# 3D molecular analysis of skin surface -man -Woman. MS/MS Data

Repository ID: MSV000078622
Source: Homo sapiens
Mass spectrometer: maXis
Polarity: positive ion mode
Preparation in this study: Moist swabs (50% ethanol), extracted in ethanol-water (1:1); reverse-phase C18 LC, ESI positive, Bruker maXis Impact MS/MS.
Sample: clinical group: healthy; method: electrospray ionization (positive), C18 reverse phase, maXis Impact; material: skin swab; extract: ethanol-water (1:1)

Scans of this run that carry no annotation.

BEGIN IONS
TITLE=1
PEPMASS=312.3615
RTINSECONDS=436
108.0578 51
120.8611 67
149.0561 65
179.1744 67
191.1713 65
237.1003 70
249.2538 55
259.2472 54
264.9473 55
267.2526 57
276.1630 73
279.1013 49
310.2540 67
312.3609 999
END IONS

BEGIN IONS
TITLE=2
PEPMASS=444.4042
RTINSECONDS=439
170.7948 137
248.2622 162
251.0864 149
299.9020 156
304.1913 140
308.2035 221
311.2894 348
394.8138 171
404.7307 137
407.9043 140
409.0508 149
430.9533 165
441.7632 152
444.4023 999
END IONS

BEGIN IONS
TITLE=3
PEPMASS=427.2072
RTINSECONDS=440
211.0535 122
246.8808 129
271.2174 122
279.0217 119
294.1253 129
311.2910 135
355.2756 122
361.2392 135
377.1012 151
387.1783 168
409.2637 142
425.2099 161
425.3560 148
427.2053 999
END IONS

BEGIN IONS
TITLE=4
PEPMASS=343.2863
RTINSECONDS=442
105.0316 289
109.0991 309
132.1068 223
163.0728 493
163.0956 289
165.1636 283
180.1805 256
202.1511 250
250.9791 237
251.2446 230
273.1827 532
274.1890 243
327.2538 999
343.2874 263
END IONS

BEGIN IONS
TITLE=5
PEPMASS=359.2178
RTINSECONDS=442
123.8466 200
131.9102 138
163.0753 223
206.9333 62
222.2082 43
253.2831 115
259.1995 49
292.9218 115
341.2438 112
341.3688 118
356.7594 36
359.2177 999
END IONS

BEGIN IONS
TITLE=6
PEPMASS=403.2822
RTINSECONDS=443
229.2170 58
230.2155 54
267.1646 81
283.9907 74
284.2625 64
291.8903 95
302.9807 85
325.2650 60
337.1087 91
367.2295 62
380.3044 105
401.2342 93
401.2621 58
403.2795 999
END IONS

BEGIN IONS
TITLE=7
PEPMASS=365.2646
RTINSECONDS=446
105.0338 106
131.0634 52
181.1569 49
243.0928 68
282.0923 50
293.6955 60
300.8948 66
314.3204 85
317.1816 55
319.0631 62
324.8199 69
342.1745 76
363.2607 57
365.2647 999
END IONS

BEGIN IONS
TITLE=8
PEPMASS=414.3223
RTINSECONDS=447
96.8604 277
102.0526 514
111.9468 299
130.0473 999
131.0497 485
137.1363 226
148.0593 948
169.9815 220
267.2636 604
271.1913 237
343.1398 237
396.3143 209
412.3338 209
412.7421 265
END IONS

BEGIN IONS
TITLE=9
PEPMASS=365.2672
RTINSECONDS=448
144.1725 165
160.1301 158
163.0269 162
246.0810 198
256.2629 111
258.1686 172
292.9251 144
298.6932 126
321.2033 169
339.6901 144
348.2726 137
363.2205 155
363.2888 115
365.2654 999
END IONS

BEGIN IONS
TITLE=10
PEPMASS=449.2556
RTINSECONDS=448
151.0714 183
178.7991 144
193.1221 135
246.9529 144
250.1850 183
321.2319 183
329.2760 188
336.1813 144
369.2961 999
370.2953 170
389.0920 153
431.3167 144
447.3780 131
449.2511 249
END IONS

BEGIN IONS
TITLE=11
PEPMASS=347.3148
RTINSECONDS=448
256.2310 716
288.9226 641
293.2863 999
305.8875 547
307.6934 415
END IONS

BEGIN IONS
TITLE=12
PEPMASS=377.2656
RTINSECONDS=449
103.9796 131
172.9707 83
225.1160 96
243.2134 102
285.2429 118
291.0575 93
323.1678 175
341.1549 118
341.1880 96
343.2499 96
348.2907 93
375.3046 124
377.2679 999
END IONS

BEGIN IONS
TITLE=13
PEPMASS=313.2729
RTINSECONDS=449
135.1065 349
149.0451 388
149.1326 388
150.0601 427
153.9865 407
158.9433 446
165.1582 233
239.2319 388
240.2458 465
250.2508 233
257.2512 272
265.7805 272
275.2672 465
311.2586 999
END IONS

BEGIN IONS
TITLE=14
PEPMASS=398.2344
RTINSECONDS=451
138.0889 306
145.1036 340
146.1147 313
148.1185 374
173.1254 299
199.0837 360
240.0960 319
245.1171 401
266.0748 346
271.0897 306
346.1919 455
353.3575 353
396.2753 516
396.3686 999
END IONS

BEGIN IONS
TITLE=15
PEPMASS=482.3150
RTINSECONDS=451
121.0977 86
123.8798 88
187.8342 123
205.1275 84
221.1294 86
255.2316 86
356.7628 129
359.1805 82
400.1546 84
465.3671 98
471.3156 135
479.3304 123
480.3346 154
482.3132 999
END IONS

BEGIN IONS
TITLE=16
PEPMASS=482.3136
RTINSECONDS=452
166.0909 159
219.2159 149
279.2348 162
366.3723 162
367.1880 206
371.1537 162
397.2023 155
460.3063 192
471.3274 277
471.8304 196
479.3324 179
480.3336 209
480.3426 155
482.3147 999
END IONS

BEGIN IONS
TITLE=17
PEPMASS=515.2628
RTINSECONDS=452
142.9422 136
169.1057 78
171.0655 80
219.8706 82
260.2036 84
291.2687 84
360.8236 90
395.3203 77
427.1358 80
443.3460 77
454.7675 80
512.3494 101
513.3861 78
515.2599 999
END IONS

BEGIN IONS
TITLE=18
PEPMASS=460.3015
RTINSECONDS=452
188.0991 70
246.1655 79
299.1890 73
339.3225 138
340.3172 71
351.1986 68
360.3134 78
453.5332 73
457.4014 73
457.4753 63
457.8116 65
458.3271 130
458.4140 76
460.2991 999
END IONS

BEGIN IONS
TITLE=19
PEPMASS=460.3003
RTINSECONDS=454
133.0786 364
170.8963 325
205.1335 410
220.1274 333
331.1896 418
384.0285 434
449.3127 349
450.8286 441
457.3177 349
457.3729 651
457.4019 349
457.8065 403
458.4261 488
460.2973 999
END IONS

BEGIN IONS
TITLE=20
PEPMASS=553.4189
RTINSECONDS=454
95.0842 208
111.0096 208
153.0202 203
223.1260 241
254.1867 203
275.0169 198
297.2126 232
298.2189 203
299.1937 999
300.1961 459
427.2674 222
446.3559 261
551.3611 304
551.6349 208
END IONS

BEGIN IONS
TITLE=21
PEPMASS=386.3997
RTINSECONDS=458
144.9793 307
194.9523 274
209.1412 333
265.2074 248
294.2353 294
305.1993 222
323.1546 281
337.0255 281
350.3789 255
352.2143 320
368.3924 666
369.3957 215
384.3138 229
386.3984 999
END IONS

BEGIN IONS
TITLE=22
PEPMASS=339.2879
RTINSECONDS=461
213.9837 393
220.2686 344
265.2388 246
283.2328 237
300.2047 295
301.2056 205
317.1987 295
319.1620 197
322.2560 270
334.9301 98
335.1633 147
337.1049 999
337.2033 328
339.2869 893
END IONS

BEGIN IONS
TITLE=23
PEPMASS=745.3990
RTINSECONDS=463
261.0992 244
277.1259 250
289.1519 222
293.2037 239
354.3675 222
381.2921 621
383.2397 239
384.1908 999
385.1936 266
724.4581 339
741.4291 250
742.4346 244
742.8685 272
743.4423 228
END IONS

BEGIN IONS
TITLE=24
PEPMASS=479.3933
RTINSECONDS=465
81.9635 716
133.0895 905
171.1129 886
177.1151 773
356.7014 942
367.2854 754
369.3520 961
443.3580 773
461.3454 716
461.8042 773
462.3733 999
476.3961 773
477.2995 754
477.3561 867
END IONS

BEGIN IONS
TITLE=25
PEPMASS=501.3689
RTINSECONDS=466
126.9826 681
211.1661 727
252.8743 605
283.2733 712
308.3009 712
325.0815 636
367.1950 712
369.1848 590
391.0572 590
393.1894 681
466.3334 666
469.0236 772
482.3415 636
499.3801 999
END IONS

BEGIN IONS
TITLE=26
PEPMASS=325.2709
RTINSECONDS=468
110.9340 52
133.9846 57
153.0963 45
219.2008 74
237.2168 65
238.1588 86
248.8581 100
255.1297 78
302.2293 65
310.8785 58
313.8827 58
316.3276 58
321.9062 50
325.2696 999
END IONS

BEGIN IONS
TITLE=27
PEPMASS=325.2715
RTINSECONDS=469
105.0682 53
137.1313 77
236.2792 29
237.2235 90
247.9698 42
270.8892 32
277.2087 55
285.2796 74
286.6832 39
294.3192 43
325.2722 999
END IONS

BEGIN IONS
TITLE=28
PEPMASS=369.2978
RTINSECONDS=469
128.9615 57
201.1979 108
206.0374 89
247.2589 102
258.2287 97
263.1681 140
274.9302 89
289.2027 75
307.8637 148
325.3178 102
367.1358 83
367.2020 86
367.2762 474
369.2935 999
END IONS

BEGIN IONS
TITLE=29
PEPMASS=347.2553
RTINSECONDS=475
102.9774 500
117.0723 419
141.9556 628
195.8952 999
235.1689 532
253.2927 854
271.3116 596
287.8856 645
301.2705 613
304.0687 693
327.3589 709
328.1445 435
339.1173 403
345.3109 500
END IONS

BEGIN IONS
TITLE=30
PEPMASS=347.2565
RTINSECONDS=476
104.9482 722
111.1445 795
130.9479 962
198.8485 925
217.9001 426
235.1827 832
252.3149 629
259.1748 647
286.0446 555
289.2857 999
307.3230 537
313.2663 759
327.3231 426
345.3185 759
END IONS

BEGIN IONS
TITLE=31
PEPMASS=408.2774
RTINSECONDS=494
133.1407 321
175.0033 184
201.9816 299
250.1760 235
266.1676 264
270.3402 195
293.3004 195
307.1530 293
327.2067 218
346.1962 230
354.7701 253
362.2961 212
386.2195 178
408.2753 999
END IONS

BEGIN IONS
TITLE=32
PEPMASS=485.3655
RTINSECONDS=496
190.0126 141
196.1076 102
224.1327 188
354.3510 141
366.3771 192
421.2217 124
465.4305 166
468.5603 171
477.4776 226
482.4005 111
483.2664 128
483.3519 179
483.7829 120
485.3663 999
END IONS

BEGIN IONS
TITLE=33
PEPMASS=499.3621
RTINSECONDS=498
226.9494 999
249.2726 313
294.9366 728
362.9129 406
381.2779 271
438.3470 262
441.3107 356
462.3917 296
466.8235 449
467.2966 262
481.3322 347
496.3201 229
497.3487 686
499.3609 508
END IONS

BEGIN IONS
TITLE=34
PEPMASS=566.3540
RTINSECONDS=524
226.9500 109
336.2697 100
362.9281 137
430.9147 199
488.3350 94
532.3562 999
532.8593 843
533.3631 104
533.4999 97
533.8719 164
543.6896 89
564.4591 92
564.6989 94
566.3488 135
END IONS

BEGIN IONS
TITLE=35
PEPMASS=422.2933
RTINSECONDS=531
126.0910 123
133.0962 130
137.0727 153
207.1669 156
218.1873 153
226.9435 113
245.2188 127
250.1806 117
365.1254 130
375.6514 180
376.8405 117
387.2078 133
411.7943 163
422.2893 999
END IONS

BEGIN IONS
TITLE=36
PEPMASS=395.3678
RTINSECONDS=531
119.0861 236
129.0720 222
131.0809 208
133.0985 231
145.0995 231
147.1130 208
157.1062 213
171.1087 222
259.9196 199
290.3031 222
298.2653 227
299.2698 240
331.7493 204
395.3657 999
END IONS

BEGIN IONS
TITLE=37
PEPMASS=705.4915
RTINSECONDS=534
158.9659 260
184.8914 151
213.0880 179
362.9255 407
366.2611 140
430.9112 257
431.9295 154
637.3439 131
640.4026 142
671.9662 137
689.4547 154
702.5821 148
702.9409 140
705.4905 999
END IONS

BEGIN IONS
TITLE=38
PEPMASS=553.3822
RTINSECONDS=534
169.8957 123
175.8701 109
223.1316 151
264.9376 123
349.9718 129
420.8930 109
488.3047 129
537.4773 115
550.6340 137
550.6807 131
550.8862 129
551.0311 123
551.3798 171
553.3812 999
END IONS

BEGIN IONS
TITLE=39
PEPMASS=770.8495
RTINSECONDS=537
107.1248 148
207.8535 135
226.9504 999
350.2593 148
362.9265 195
430.9143 259
498.9076 233
634.8884 280
703.8715 183
725.2218 189
728.8228 170
767.5206 158
768.1400 151
768.5483 173
END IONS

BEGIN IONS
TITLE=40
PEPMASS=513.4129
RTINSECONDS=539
180.9615 34
242.9068 30
294.7917 30
301.1580 38
306.8319 37
306.8994 42
335.7073 45
350.9599 37
386.9634 33
387.3589 33
445.1583 37
491.8394 61
504.7146 37
513.4113 999
END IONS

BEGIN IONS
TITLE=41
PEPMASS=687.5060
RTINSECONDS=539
125.9308 294
158.9637 228
185.1300 228
250.1097 259
263.1270 370
570.3784 284
650.4055 228
661.0679 274
663.4315 274
684.1044 249
685.1147 284
685.4274 380
685.9120 243
687.4973 999
END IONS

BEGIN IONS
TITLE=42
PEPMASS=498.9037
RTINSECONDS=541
143.0351 370
158.9623 545
161.9845 342
226.9491 538
263.8219 300
272.0054 377
333.9013 328
362.9211 999
430.9111 426
453.3430 307
456.9140 384
466.3391 419
496.8184 314
497.3731 510
END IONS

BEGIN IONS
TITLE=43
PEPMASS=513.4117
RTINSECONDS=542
182.1172 102
209.1149 87
311.9148 77
311.9394 75
360.7817 87
370.9962 121
375.9196 81
427.6662 75
466.6562 75
498.5668 109
508.4009 96
510.8336 109
511.8039 109
513.4092 999
END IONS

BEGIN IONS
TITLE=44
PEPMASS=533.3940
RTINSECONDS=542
162.9380 340
177.8768 318
224.8685 379
226.9559 999
281.2904 379
296.2524 379
347.2630 325
348.7891 363
363.2053 310
530.3746 628
531.3534 681
531.4503 590
531.8616 530
533.3869 522
END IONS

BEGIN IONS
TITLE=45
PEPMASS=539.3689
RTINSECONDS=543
200.8654 378
301.2096 444
387.0688 511
394.0111 389
397.6582 389
400.9513 500
404.8970 389
404.9273 589
406.9598 378
523.3322 555
536.4125 511
536.8920 411
537.2394 511
537.3799 999
END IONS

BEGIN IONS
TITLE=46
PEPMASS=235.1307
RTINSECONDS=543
224.7789 263
233.0783 236
233.1451 354
235.1288 999
END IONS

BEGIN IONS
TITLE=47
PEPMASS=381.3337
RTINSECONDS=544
145.9364 122
243.9399 222
261.1441 23
301.7962 264
311.0112 157
320.1046 111
364.1798 107
365.9139 145
373.1566 96
379.1477 299
379.3221 161
381.3327 999
END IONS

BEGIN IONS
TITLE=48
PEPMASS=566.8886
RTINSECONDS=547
158.9637 451
179.0126 167
226.9517 736
265.0066 224
278.2882 160
294.9504 270
362.9220 302
365.1358 171
403.0915 188
429.8393 167
430.9109 999
497.3645 174
499.8979 174
564.0511 171
END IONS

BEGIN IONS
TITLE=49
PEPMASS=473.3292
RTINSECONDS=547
133.9828 341
153.0032 375
226.9542 425
235.1315 333
362.9325 366
365.1777 466
407.9252 350
411.2282 408
417.2764 566
433.3366 350
434.3448 666
471.3397 999
471.3904 450
473.3319 366
END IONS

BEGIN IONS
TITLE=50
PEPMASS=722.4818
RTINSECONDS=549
634.7961 112
676.4484 110
680.2586 123
683.5955 102
685.4301 999
686.4423 409
690.0531 100
709.1682 126
719.4028 93
719.4535 134
719.9503 115
720.4537 106
720.4828 93
722.4830 160
END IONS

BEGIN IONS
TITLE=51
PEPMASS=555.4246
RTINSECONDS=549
158.9610 146
214.1471 142
226.9528 153
264.1964 212
283.2801 184
352.8983 170
353.0581 146
434.8829 194
489.2379 170
505.1344 156
520.5083 139
523.3640 166
553.3278 187
555.4228 999
END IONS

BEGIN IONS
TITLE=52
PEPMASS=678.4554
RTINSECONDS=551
159.9605 154
200.9518 160
499.3376 176
610.4025 154
653.0892 182
657.0321 170
667.5684 170
670.0958 163
675.4857 217
675.9427 179
676.4324 295
676.5862 189
676.9076 195
678.4522 999
END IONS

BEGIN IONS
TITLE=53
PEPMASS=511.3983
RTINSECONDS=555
133.1015 169
142.9323 123
226.9486 236
256.2885 141
306.8965 110
307.9799 153
362.9249 110
378.8816 92
379.9284 129
442.2820 101
508.3647 120
509.3016 221
509.3138 116
511.3987 999
END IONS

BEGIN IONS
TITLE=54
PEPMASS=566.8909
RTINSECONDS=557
158.9635 318
226.9507 982
245.2697 255
250.2506 250
261.2220 255
266.2904 272
294.9203 255
337.0977 261
362.9270 999
430.9138 437
564.2998 278
564.3717 329
564.8762 301
564.8937 261
END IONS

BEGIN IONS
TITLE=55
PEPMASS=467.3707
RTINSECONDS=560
226.9469 203
236.8682 120
264.9353 234
265.9568 161
326.9262 140
329.0782 177
342.2085 239
387.8456 208
425.2669 187
429.3814 114
451.3325 208
465.1667 187
465.3652 359
467.3698 999
END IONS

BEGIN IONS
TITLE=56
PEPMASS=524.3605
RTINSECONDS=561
186.1918 104
187.1518 99
198.1570 137
222.7474 104
256.2619 110
299.2188 121
320.8653 107
372.1658 123
464.2341 129
491.8211 126
521.8831 104
522.3856 121
522.5980 281
524.3625 999
END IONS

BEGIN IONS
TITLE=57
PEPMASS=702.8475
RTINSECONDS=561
158.9647 605
226.9519 753
255.2370 242
362.9310 367
365.1390 314
430.9122 999
638.9641 242
665.7638 318
666.0360 233
678.8048 229
682.4344 273
688.9388 251
699.5074 376
700.8226 260
END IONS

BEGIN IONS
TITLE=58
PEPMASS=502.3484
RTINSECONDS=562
230.9290 270
232.8992 254
262.1141 204
323.0290 370
353.9791 243
362.9165 237
363.0084 337
363.9077 237
363.9495 315
390.1884 215
497.4345 293
499.3565 237
500.3586 342
502.3480 999
END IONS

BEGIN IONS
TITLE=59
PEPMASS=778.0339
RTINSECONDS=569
226.9505 58
378.2451 60
584.9662 74
647.2357 59
767.6183 61
775.0497 60
775.0695 77
775.1862 62
775.5557 76
776.0322 95
776.0658 137
776.2505 73
776.3836 61
778.0350 999
END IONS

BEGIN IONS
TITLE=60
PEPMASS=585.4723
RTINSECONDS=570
166.9255 85
282.8683 118
310.6822 85
311.3035 80
325.0638 82
370.1954 91
449.1900 97
478.3722 74
513.4578 87
531.0005 93
547.8591 89
582.4003 89
583.4641 95
585.4675 999
END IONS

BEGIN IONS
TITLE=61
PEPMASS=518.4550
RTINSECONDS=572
194.1349 678
196.1061 803
226.9587 999
265.2738 589
289.1751 714
314.1638 768
356.8141 571
383.3833 642
397.1248 428
429.3619 535
471.7286 624
502.4966 981
515.3635 642
516.3781 768
END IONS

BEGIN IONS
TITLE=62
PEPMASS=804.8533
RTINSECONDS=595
158.9635 570
226.9492 999
362.9264 815
430.9111 398
432.9046 288
499.9222 337
768.9378 282
769.5215 331
789.4777 300
802.0626 355
802.5416 754
802.8043 374
802.9735 319
804.8485 552
END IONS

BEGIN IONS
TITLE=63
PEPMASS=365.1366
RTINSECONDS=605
109.0969 140
158.9284 165
171.0367 159
226.9566 133
236.1299 123
269.8916 172
287.7734 156
292.1966 123
297.1781 156
313.0548 140
323.2220 110
323.2577 143
344.2505 130
365.1364 999
END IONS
